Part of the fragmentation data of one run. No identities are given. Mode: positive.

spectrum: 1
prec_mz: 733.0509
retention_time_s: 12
MZ: [115.0369, 131.0012, 149.0103, 377.0178, 602.0193, 622.0284, 623.0319, 644.0104]
int: [13, 17, 15, 27, 10, 100, 12, 35]

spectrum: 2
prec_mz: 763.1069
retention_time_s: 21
MZ: [142.0861, 143.0902, 144.1008, 622.0301, 623.0306, 624.0287]
int: [90, 7, 7, 100, 20, 2]

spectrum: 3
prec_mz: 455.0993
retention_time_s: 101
MZ: [123.0441, 139.0390, 140.0449, 147.0437, 178.9992, 197.0112, 209.0131, 215.0248, 227.0237, 239.0199, 241.0005, 245.0306, 317.0339, 321.0265, 329.0337, 330.0365, 333.0286, 347.0444, 348.0451, 351.0375, 365.0567, 366.0536]
int: [11, 100, 7, 4, 7, 7, 6, 6, 12, 5, 3, 5, 4, 4, 10, 4, 6, 25, 6, 4, 19, 4]

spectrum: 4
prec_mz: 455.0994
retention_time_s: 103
MZ: [123.0448, 139.0387, 140.0414, 147.0412, 179.0023, 191.0011, 197.0102, 209.0126, 215.0239, 221.0098, 225.0052, 227.0243, 236.0352, 245.0350, 291.0846, 315.0191, 317.0353, 329.0331, 343.0493, 347.0440, 348.0529, 365.0535]
int: [7, 100, 7, 4, 6, 5, 4, 6, 4, 3, 3, 10, 3, 6, 5, 3, 3, 7, 3, 21, 5, 14]

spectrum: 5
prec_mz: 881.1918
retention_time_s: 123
MZ: [123.0433, 247.0589, 261.0384, 381.0645, 393.0574, 407.0390, 409.0543, 419.0402, 421.0544, 423.0708, 437.0478, 541.0754, 542.0784, 543.0911, 559.0880, 560.0913, 571.0856, 589.0950, 693.1196, 694.1246, 711.1320, 712.1439]
int: [14, 29, 17, 15, 18, 44, 44, 22, 25, 19, 46, 43, 17, 28, 100, 30, 23, 18, 26, 15, 64, 20]

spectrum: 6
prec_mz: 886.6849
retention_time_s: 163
MZ: [247.0578, 259.0619, 289.0691, 311.0535, 323.0517, 427.0916, 449.0767, 557.1170, 567.0852, 599.1160, 601.1309, 602.1376, 719.1277, 720.1333, 737.1469, 738.1611, 771.1233]
int: [9, 7, 12, 18, 10, 7, 12, 7, 12, 11, 100, 42, 10, 9, 45, 13, 7]

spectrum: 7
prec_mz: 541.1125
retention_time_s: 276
MZ: [377.0670, 389.0668, 390.0676, 391.0723, 541.1122]
int: [3, 100, 22, 4, 19]

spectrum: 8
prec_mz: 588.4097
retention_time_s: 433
MZ: [558.0184, 588.4094]
int: [5, 100]

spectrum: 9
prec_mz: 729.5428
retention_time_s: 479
MZ: [95.0869, 109.1045, 111.1142, 125.0001, 135.1171, 146.9822, 148.9973, 149.1366, 183.0428, 184.0732, 185.0748, 265.2519, 337.2695, 339.2908, 340.2977, 587.5361, 600.5109, 601.5167, 603.5355, 604.5366, 605.5457, 669.4451]
int: [4, 3, 3, 4, 8, 4, 6, 3, 4, 100, 4, 15, 2, 4, 2, 4, 4, 7, 73, 28, 4, 5]

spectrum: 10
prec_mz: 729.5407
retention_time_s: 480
MZ: [97.1026, 121.1035, 135.1175, 146.9809, 149.1315, 183.0415, 184.0731, 185.0758, 247.2405, 265.2534, 266.2566, 339.2850, 523.4691, 587.5414, 601.5186, 603.5340, 604.5341, 605.5428, 669.4435]
int: [2, 3, 4, 5, 2, 3, 100, 3, 2, 6, 3, 3, 3, 4, 4, 49, 17, 6, 3]

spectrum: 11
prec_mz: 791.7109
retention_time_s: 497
MZ: [120.9693, 176.9930, 184.0725, 185.0770, 337.2714, 378.2130, 407.3504, 408.3536, 439.2196, 457.2332, 597.4849, 603.5323, 627.5433, 649.5184, 650.5302, 651.5329, 652.5369, 653.5551, 654.5493, 747.4895, 748.4825, 782.5578]
int: [7, 8, 100, 16, 10, 5, 20, 6, 8, 36, 6, 14, 6, 16, 7, 11, 7, 28, 10, 7, 7, 6]

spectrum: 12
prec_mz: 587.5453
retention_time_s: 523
MZ: [558.0004, 587.5502]
int: [3, 100]

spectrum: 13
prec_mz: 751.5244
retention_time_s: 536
MZ: [121.1011, 125.0012, 148.9974, 184.0749, 239.2355, 247.2427, 265.2512, 337.2755, 339.2943, 469.2595, 472.3470, 571.4684, 576.5026, 577.5196, 578.5191, 579.5199, 603.5369, 604.5376, 625.5183, 626.5204, 735.4917, 751.5281]
int: [3, 6, 39, 100, 5, 4, 8, 14, 7, 4, 8, 4, 9, 48, 18, 4, 13, 7, 20, 11, 4, 44]

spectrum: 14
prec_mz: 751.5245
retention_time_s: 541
MZ: [135.1160, 146.9800, 148.9970, 184.0741, 185.0785, 265.2504, 337.2707, 338.2781, 469.2689, 472.3568, 571.4729, 576.5018, 577.5212, 578.5234, 603.5319, 604.5442, 625.5186, 626.5184, 627.5290, 643.5294, 749.5073, 751.5242]
int: [5, 5, 77, 100, 5, 8, 12, 6, 9, 14, 6, 8, 56, 20, 22, 10, 46, 25, 6, 5, 8, 74]

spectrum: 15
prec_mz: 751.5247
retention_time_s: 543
MZ: [95.0862, 121.1040, 146.9816, 148.9973, 167.0069, 184.0736, 239.2374, 265.2530, 337.2732, 338.2790, 339.2899, 469.2645, 472.3600, 576.5104, 577.5216, 578.5248, 603.5352, 604.5400, 623.4950, 625.5179, 626.5216, 751.5247]
int: [6, 5, 5, 70, 8, 100, 7, 14, 17, 6, 5, 8, 15, 14, 46, 21, 19, 8, 4, 34, 16, 52]

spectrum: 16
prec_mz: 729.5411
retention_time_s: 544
MZ: [109.1017, 121.0994, 135.1172, 149.1317, 183.0412, 184.0732, 185.0786, 247.2399, 265.2516, 339.2870, 340.2928, 601.5241, 602.5250, 603.5355, 604.5378, 605.5444, 606.5446]
int: [3, 3, 3, 2, 5, 100, 2, 3, 8, 5, 2, 5, 3, 61, 25, 5, 2]

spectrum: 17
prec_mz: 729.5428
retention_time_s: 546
MZ: [95.0857, 183.0415, 184.0731, 185.0774, 265.2537, 266.2570, 339.2892, 601.5175, 603.5333, 604.5378, 605.5405]
int: [3, 4, 100, 5, 5, 2, 4, 3, 46, 21, 5]

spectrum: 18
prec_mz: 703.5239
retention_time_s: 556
MZ: [123.1207, 124.9978, 183.0424, 184.0729, 185.0761, 239.2342, 247.2422, 265.2525, 313.2751, 575.5019, 576.5040, 577.5204, 578.5242, 579.5299, 603.5290, 604.5375]
int: [2, 3, 4, 100, 7, 3, 2, 5, 3, 11, 4, 48, 20, 4, 7, 2]

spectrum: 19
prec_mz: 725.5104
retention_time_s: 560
MZ: [83.0870, 109.1020, 121.1023, 123.1170, 135.1164, 148.9963, 149.1322, 183.0417, 184.0737, 247.2426, 265.2505, 337.2719, 339.2899, 577.5247, 599.4999, 600.5111, 601.5179, 602.5211, 603.5349, 604.5390, 723.4954, 725.5089]
int: [5, 6, 4, 4, 4, 25, 4, 7, 35, 7, 12, 4, 11, 9, 14, 6, 15, 6, 100, 26, 5, 16]

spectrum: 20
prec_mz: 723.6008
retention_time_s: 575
MZ: [148.9976, 184.0733, 265.2513, 577.5188, 578.5250, 579.5209, 599.5005, 601.5135, 603.5323, 720.4668, 721.4938, 721.5585, 723.6012]
int: [3, 6, 1, 1, 1, 1, 1, 1, 1, 1, 1, 1, 100]

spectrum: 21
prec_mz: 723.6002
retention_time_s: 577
MZ: [121.1002, 135.1166, 148.9968, 184.0742, 185.0772, 469.2729, 577.5214, 578.5198, 579.5228, 599.5029, 600.5092, 601.5184, 603.5377, 617.4962, 720.5513, 721.5363, 723.6019]
int: [6, 6, 58, 100, 9, 9, 28, 8, 6, 30, 9, 14, 11, 4, 9, 5, 90]

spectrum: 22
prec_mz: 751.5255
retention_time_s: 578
MZ: [124.9991, 148.9966, 184.0729, 469.2714, 603.5367, 604.5411, 625.5165, 626.5206, 751.5252]
int: [3, 17, 100, 2, 5, 2, 9, 5, 16]

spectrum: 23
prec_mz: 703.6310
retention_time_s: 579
MZ: [95.0867, 97.1020, 109.1021, 135.1183, 183.0417, 184.0736, 185.0766, 239.2357, 265.2539, 313.2721, 339.2892, 384.3292, 385.3280, 401.3533, 575.4996, 577.5185, 578.5214, 579.5270, 665.5932, 666.6031, 701.5649, 703.6314]
int: [2, 2, 4, 2, 4, 27, 2, 5, 3, 4, 3, 10, 3, 5, 2, 67, 26, 6, 3, 3, 2, 100]

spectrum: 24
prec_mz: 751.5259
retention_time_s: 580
MZ: [148.9970, 167.0074, 184.0730, 185.0775, 469.2719, 603.5335, 604.5364, 625.5151, 626.5206, 751.5231]
int: [23, 2, 100, 2, 4, 7, 3, 14, 7, 19]

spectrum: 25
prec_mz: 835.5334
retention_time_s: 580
MZ: [95.0865, 184.0732, 185.0764, 239.2347, 263.2352, 313.2732, 575.5035, 576.5077, 577.5135]
int: [2, 53, 2, 5, 4, 4, 100, 42, 11]

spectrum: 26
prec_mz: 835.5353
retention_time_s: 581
MZ: [81.0707, 95.0868, 109.1020, 123.1172, 137.1320, 184.0736, 185.0768, 239.2366, 263.2374, 313.2722, 575.5033, 576.5061, 577.5128, 578.5173]
int: [2, 3, 3, 2, 2, 55, 2, 5, 3, 4, 100, 40, 9, 2]

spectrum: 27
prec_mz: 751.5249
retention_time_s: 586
MZ: [135.1187, 148.9974, 167.0072, 184.0736, 265.2526, 469.2689, 470.2679, 487.2851, 603.5346, 604.5385, 605.5376, 625.5176, 626.5205, 627.5225, 643.5215, 751.5247]
int: [3, 72, 4, 100, 4, 12, 3, 4, 26, 12, 4, 42, 23, 3, 3, 66]

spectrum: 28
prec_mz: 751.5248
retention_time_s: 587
MZ: [124.9983, 135.1171, 148.9976, 149.9987, 167.0079, 184.0732, 247.2422, 265.2506, 469.2682, 470.2727, 487.2814, 577.5247, 603.5354, 604.5392, 605.5398, 625.5166, 626.5204, 627.5257, 643.5266, 644.5289, 751.5259]
int: [3, 3, 96, 2, 4, 100, 2, 4, 15, 4, 4, 3, 32, 16, 5, 65, 28, 5, 4, 2, 92]

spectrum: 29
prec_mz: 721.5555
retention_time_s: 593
MZ: [124.9980, 148.9974, 167.0086, 184.0732, 185.0765, 239.2392, 265.2540, 306.2788, 307.2823, 308.2903, 313.2739, 314.2788, 315.2825, 469.2682, 575.5062, 576.5050, 577.5165, 578.5207, 579.5231, 599.5009, 600.5051, 721.5590]
int: [3, 24, 3, 100, 4, 5, 3, 13, 12, 7, 10, 4, 3, 3, 3, 6, 50, 18, 4, 19, 5, 4]

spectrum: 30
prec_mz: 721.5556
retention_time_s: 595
MZ: [125.0003, 148.9969, 184.0733, 185.0749, 239.2385, 265.2552, 306.2803, 307.2822, 308.2870, 309.2943, 313.2744, 314.2750, 443.2531, 469.2698, 576.5101, 577.5183, 578.5235, 579.5245, 599.5013, 600.5075, 719.4667, 721.5488]
int: [3, 28, 100, 6, 4, 4, 19, 20, 11, 3, 9, 4, 2, 5, 5, 50, 17, 4, 22, 4, 4, 3]

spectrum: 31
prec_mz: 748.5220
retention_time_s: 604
MZ: [121.1016, 148.9972, 149.1333, 167.0077, 184.0733, 265.2525, 313.2741, 314.2784, 337.2736, 338.2765, 339.2883, 469.2690, 487.2838, 575.5045, 603.5342, 604.5383, 605.5410, 625.5172, 626.5197, 643.5224, 711.5011, 746.5721]
int: [5, 100, 4, 5, 59, 10, 77, 14, 63, 15, 8, 17, 4, 4, 73, 48, 10, 71, 21, 4, 4, 6]

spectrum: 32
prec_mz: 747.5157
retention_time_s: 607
MZ: [95.0864, 109.1007, 121.1014, 148.9971, 155.0107, 167.0079, 184.0733, 185.0771, 265.2524, 313.2737, 314.2780, 337.2733, 338.2773, 339.2878, 469.2688, 575.5020, 603.5341, 604.5381, 605.5444, 625.5170, 626.5208, 711.4967]
int: [6, 5, 4, 74, 4, 5, 96, 6, 9, 93, 18, 71, 14, 9, 12, 7, 100, 41, 10, 43, 10, 6]

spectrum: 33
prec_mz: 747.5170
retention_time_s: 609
MZ: [95.0877, 148.9972, 184.0729, 185.0777, 263.2377, 265.2506, 308.2925, 313.2742, 314.2772, 337.2742, 338.2771, 339.2876, 469.2690, 575.5025, 577.5175, 603.5345, 604.5375, 605.5427, 625.5162, 626.5152, 711.4980, 712.4961]
int: [3, 63, 100, 7, 4, 8, 3, 70, 15, 65, 16, 8, 8, 5, 4, 91, 37, 6, 42, 7, 5, 3]

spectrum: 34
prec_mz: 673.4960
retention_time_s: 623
MZ: [263.2345, 335.2173, 549.4893, 550.4879, 551.4958, 575.5056, 576.5058, 577.5153, 671.4940, 673.5017]
int: [4, 6, 17, 8, 4, 12, 7, 5, 5, 100]

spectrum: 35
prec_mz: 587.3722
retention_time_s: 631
MZ: [558.0235, 585.4779, 587.3710]
int: [13, 4, 100]

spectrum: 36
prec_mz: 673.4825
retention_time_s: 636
MZ: [135.1154, 137.1339, 155.0110, 239.2388, 263.2327, 264.2439, 313.2766, 337.2784, 549.4880, 575.5041, 576.5087, 577.5133, 669.9684, 670.4755, 671.4838]
int: [6, 5, 10, 8, 8, 6, 10, 7, 20, 100, 49, 20, 8, 5, 17]

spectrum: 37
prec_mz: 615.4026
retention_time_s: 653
MZ: [558.0172, 615.4028]
int: [5, 100]

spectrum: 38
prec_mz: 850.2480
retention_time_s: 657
MZ: [124.0874, 223.0647, 225.0455, 281.0490, 285.0081, 297.0811, 299.0638, 300.0612, 301.0608, 355.0703, 356.0695, 357.0653, 359.0301, 360.0270, 371.1003, 372.1009, 429.0900, 430.0923, 445.1223, 603.5347, 604.5403, 847.6234]
int: [34, 15, 10, 11, 13, 9, 23, 12, 9, 100, 26, 13, 32, 12, 36, 13, 24, 10, 15, 27, 11, 11]

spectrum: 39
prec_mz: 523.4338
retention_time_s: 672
MZ: [381.3300, 523.4328]
int: [6, 100]

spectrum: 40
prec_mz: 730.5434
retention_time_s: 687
MZ: [95.0868, 97.1022, 109.1008, 121.1013, 123.1164, 135.1161, 148.9969, 149.1336, 183.0424, 184.0751, 247.2427, 265.2505, 266.2570, 337.2759, 339.2914, 340.2915, 601.5195, 602.5215, 603.5352, 604.5402, 605.5382, 727.5165]
int: [4, 3, 5, 5, 3, 5, 5, 3, 9, 2, 4, 9, 4, 3, 12, 2, 16, 12, 100, 41, 10, 5]

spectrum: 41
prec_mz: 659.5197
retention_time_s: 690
MZ: [321.2462, 659.5219]
int: [1, 100]

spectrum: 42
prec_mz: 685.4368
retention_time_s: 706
MZ: [685.4366]
int: [100]

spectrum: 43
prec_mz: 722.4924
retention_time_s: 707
MZ: [148.9982, 439.2027, 495.2661, 496.2696, 551.3270, 552.3337, 577.5207, 599.4998, 607.3933, 608.3962, 663.4531, 664.4568, 685.4359, 686.4387]
int: [7, 2, 12, 3, 12, 6, 3, 3, 14, 6, 11, 6, 100, 25]

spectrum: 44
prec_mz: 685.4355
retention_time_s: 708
MZ: [685.4360]
int: [100]

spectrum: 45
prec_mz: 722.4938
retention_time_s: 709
MZ: [148.9977, 439.2054, 495.2661, 496.2713, 551.3292, 552.3318, 577.5186, 599.4981, 607.3917, 608.3936, 663.4526, 664.4543, 685.4359, 686.4385]
int: [8, 2, 13, 4, 14, 5, 4, 5, 13, 6, 10, 5, 100, 25]

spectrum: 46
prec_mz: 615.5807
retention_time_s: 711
MZ: [137.0573, 615.5814]
int: [3, 100]

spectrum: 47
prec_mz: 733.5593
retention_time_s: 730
MZ: [211.0923, 433.2377, 477.3191, 483.3724, 505.3490, 523.4713, 545.4580, 603.5403, 604.5376, 605.5435, 731.5461, 733.5573]
int: [7, 3, 6, 2, 3, 6, 3, 3, 8, 4, 2, 100]

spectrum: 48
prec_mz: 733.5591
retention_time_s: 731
MZ: [211.0915, 477.3157, 505.3509, 523.4729, 603.5341, 604.5420, 733.5579]
int: [5, 7, 5, 5, 4, 17, 100]

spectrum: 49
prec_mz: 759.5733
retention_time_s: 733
MZ: [101.0718, 184.0745, 211.0949, 337.1649, 459.2480, 477.3162, 531.3752, 549.4883, 577.5248, 689.5717, 759.5745]
int: [4, 35, 11, 3, 4, 5, 5, 3, 6, 10, 100]

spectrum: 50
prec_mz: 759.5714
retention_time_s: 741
MZ: [101.0723, 184.0730, 211.0962, 477.3224, 531.3638, 549.4904, 579.5313, 689.5720, 690.5699, 757.6294, 759.5732]
int: [6, 35, 9, 8, 13, 5, 7, 44, 20, 5, 100]

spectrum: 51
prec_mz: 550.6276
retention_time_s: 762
MZ: [298.3470, 548.3726, 550.6289]
int: [3, 1, 100]

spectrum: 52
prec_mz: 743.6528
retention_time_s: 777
MZ: [148.9944, 463.2173, 603.5504, 741.6016, 743.6528]
int: [2, 2, 2, 2, 100]

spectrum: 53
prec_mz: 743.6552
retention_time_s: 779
MZ: [148.9954, 184.0725, 603.5472, 678.6089, 743.6516]
int: [3, 6, 4, 4, 100]

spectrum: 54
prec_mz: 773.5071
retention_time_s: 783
MZ: [170.9765, 184.0730, 327.2253, 469.2722, 491.2469, 703.5891, 704.5895, 770.4625, 770.5238, 771.4904, 771.5829, 773.5070]
int: [3, 8, 13, 7, 9, 5, 6, 3, 3, 16, 3, 100]

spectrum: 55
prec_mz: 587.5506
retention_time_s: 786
MZ: [587.5491]
int: [100]

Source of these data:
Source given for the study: food metagenome
MS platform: maXis
Material: dried betel nut
Method: dilution 1x
Project: GFOP - subsets - Qemistree
